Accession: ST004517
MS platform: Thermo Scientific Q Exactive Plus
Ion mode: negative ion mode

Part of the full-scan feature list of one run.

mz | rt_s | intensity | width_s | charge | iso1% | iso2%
399.1498 | 684 | 3.1e5 | 4 | 1 | 24 | -
572.3283 | 684 | 1.8e5 | 4 | 1 | 35 | -
146.9665 | 685 | 8.7e5 | 7 | - | - | -
605.3004 | 685 | 8.1e5 | 4 | 1 | 38 | -
469.2822 | 685 | 7.7e5 | 3 | 1 | 31 | -
423.2769 | 685 | 3.7e5 | 4 | 1 | 26 | -
481.3189 | 685 | 2.8e5 | 3 | 1 | 27 | -
513.3450 | 685 | 2.5e5 | 4 | 1 | 33 | -
527.3249 | 685 | 9.5e4 | 4 | 1 | 42 | -
607.3168 | 685 | 8.6e4 | 7 | 1 | 36 | -
530.1324 | 686 | 5.0e5 | 4 | 1 | 29 | -
481.0927 | 686 | 4.0e5 | 3 | 1 | 27 | 25
483.3352 | 686 | 3.6e5 | 3 | 1 | 25 | -
513.2905 | 686 | 3.0e5 | 3 | 1 | 26 | -
915.4045 | 686 | 2.8e5 | 3 | 1 | 51 | -
129.9762 | 686 | 1.1e5 | 38 | - | - | -
497.3509 | 687 | 2.0e5 | 3 | 1 | 31 | -
395.2455 | 687 | 1.1e5 | 3 | - | - | -
554.2059 | 687 | 8.4e4 | 3 | - | - | -
568.3327 | 687 | 8.1e4 | 3 | - | - | -
96.9604 | 687 | 7.8e4 | 3 | - | - | -
301.2033 | 687 | 1.9e5 | 5 | 1 | 19 | -
239.0936 | 687 | 1.3e5 | 3 | - | - | -
508.3299 | 687 | 1.2e5 | 2 | - | - | -
527.2423 | 687 | 1.1e5 | 3 | 1 | 33 | -
229.1456 | 688 | 9.0e5 | 3 | 1 | 12 | -
471.2438 | 688 | 1.9e5 | 2 | 1 | 40 | -
566.3179 | 688 | 9.0e4 | 3 | 1 | 46 | -
467.2667 | 690 | 1.1e5 | 3 | - | - | -
720.3642 | 690 | 7.5e4 | 5 | 1 | 43 | -
563.2705 | 690 | 1.8e5 | 3 | 1 | 35 | -
405.2663 | 690 | 1.2e5 | 3 | 1 | 25 | -
451.2717 | 690 | 1.1e5 | 4 | 1 | 35 | -
483.2077 | 691 | 2.9e5 | 3 | 1 | 29 | -
552.1382 | 691 | 1.3e5 | 3 | 1 | 25 | -
637.3227 | 691 | 1.1e5 | 2 | 1 | 29 | -
527.3247 | 691 | 7.1e4 | 4 | - | - | -
415.0687 | 691 | 1.5e5 | 3 | 1 | 25 | -
374.2022 | 691 | 7.3e4 | 3 | - | - | -
489.1422 | 692 | 5.0e5 | 3 | 1 | 28 | -
423.2885 | 692 | 3.5e5 | 3 | 1 | 26 | -
440.2780 | 692 | 1.0e5 | 3 | - | - | -
847.3979 | 692 | 7.2e4 | 3 | 1 | 44 | -
301.1571 | 692 | 8.1e5 | 3 | 1 | 18 | -
513.3454 | 692 | 4.9e5 | 4 | 1 | 31 | 6
497.3141 | 692 | 1.4e5 | 3 | 1 | 26 | -
572.3279 | 692 | 1.4e5 | 3 | 1 | 35 | -
464.3034 | 692 | 1.3e5 | 3 | - | - | -
403.2507 | 692 | 8.6e4 | 3 | - | - | -
498.2918 | 692 | 8.1e4 | 3 | 1 | 38 | -
425.2023 | 693 | 2.5e5 | 3 | 1 | 25 | 4
514.2618 | 693 | 9.3e4 | 2 | 1 | 30 | -
449.2563 | 693 | 7.2e4 | 3 | 1 | 33 | -
621.2960 | 693 | 2.4e5 | 3 | 1 | 38 | -
478.3194 | 693 | 9.0e4 | 2 | 1 | 42 | 56
551.2711 | 693 | 8.4e4 | 3 | 1 | 30 | -
427.3199 | 693 | 8.3e4 | 3 | - | - | -
637.2914 | 693 | 7.8e4 | 5 | 1 | 41 | -
503.3403 | 694 | 9.8e4 | 3 | 1 | 27 | -
483.3356 | 694 | 7.5e4 | 2 | - | - | -
459.0955 | 694 | 8.8e5 | 3 | 1 | 25 | 4
537.2164 | 694 | 2.0e5 | 3 | 1 | 26 | -
359.0790 | 694 | 1.9e5 | 3 | 1 | 17 | -
216.8780 | 694 | 1.5e5 | 15 | - | - | -
549.3463 | 694 | 9.1e4 | 3 | 1 | 26 | -
399.2230 | 694 | 8.1e4 | 3 | - | - | -
533.1689 | 695 | 5.1e5 | 2 | 1 | 29 | 6
596.1647 | 695 | 9.7e4 | 3 | - | - | -
287.2242 | 695 | 9.2e4 | 4 | 1 | 19 | -
452.3039 | 695 | 7.2e4 | 2 | - | - | -
503.1218 | 696 | 6.1e5 | 3 | 1 | 30 | 5
511.2757 | 696 | 2.8e5 | 4 | 1 | 32 | -
495.3352 | 696 | 9.2e4 | 5 | - | - | -
551.3071 | 696 | 1.5e5 | 6 | 1 | 29 | -
610.3624 | 696 | 1.4e5 | 3 | - | - | -
520.3303 | 696 | 8.4e4 | 2 | - | - | -
301.1572 | 697 | 8.8e5 | 3 | 1 | 17 | -
229.1456 | 697 | 4.9e5 | 2 | 1 | 12 | -
549.1275 | 697 | 1.6e5 | 2 | 1 | 27 | -
593.1537 | 697 | 1.2e5 | 4 | 1 | 30 | -
567.3021 | 697 | 1.2e5 | 3 | 1 | 32 | -
187.8620 | 697 | 7.3e5 | 32 | - | - | -
497.3507 | 697 | 2.5e5 | 3 | 1 | 27 | -
451.2721 | 697 | 1.1e5 | 8 | - | - | -
455.2673 | 697 | 7.2e4 | 22 | 1 | 26 | -
577.1951 | 698 | 4.6e5 | 4 | 1 | 30 | -
406.0434 | 698 | 9.2e4 | 3 | - | - | -
640.1906 | 698 | 8.9e4 | 3 | - | - | -
427.2178 | 699 | 6.3e5 | 3 | 1 | 27 | -
475.2698 | 699 | 5.7e5 | 3 | 1 | 27 | -
492.2988 | 699 | 3.0e5 | 3 | - | - | -
470.2777 | 699 | 2.1e5 | 3 | 1 | 32 | -
515.3066 | 699 | 2.0e5 | 7 | 1 | 28 | 10
497.2967 | 699 | 1.7e5 | 6 | 1 | 35 | -
553.2132 | 699 | 1.4e5 | 3 | - | - | -
443.2587 | 699 | 9.5e4 | 3 | - | - | -
507.2072 | 699 | 8.9e4 | 3 | - | - | -
545.2813 | 699 | 7.7e4 | 4 | - | - | -
599.2541 | 699 | 7.2e4 | 3 | - | - | -
547.1483 | 700 | 5.1e5 | 4 | 1 | 31 | 8
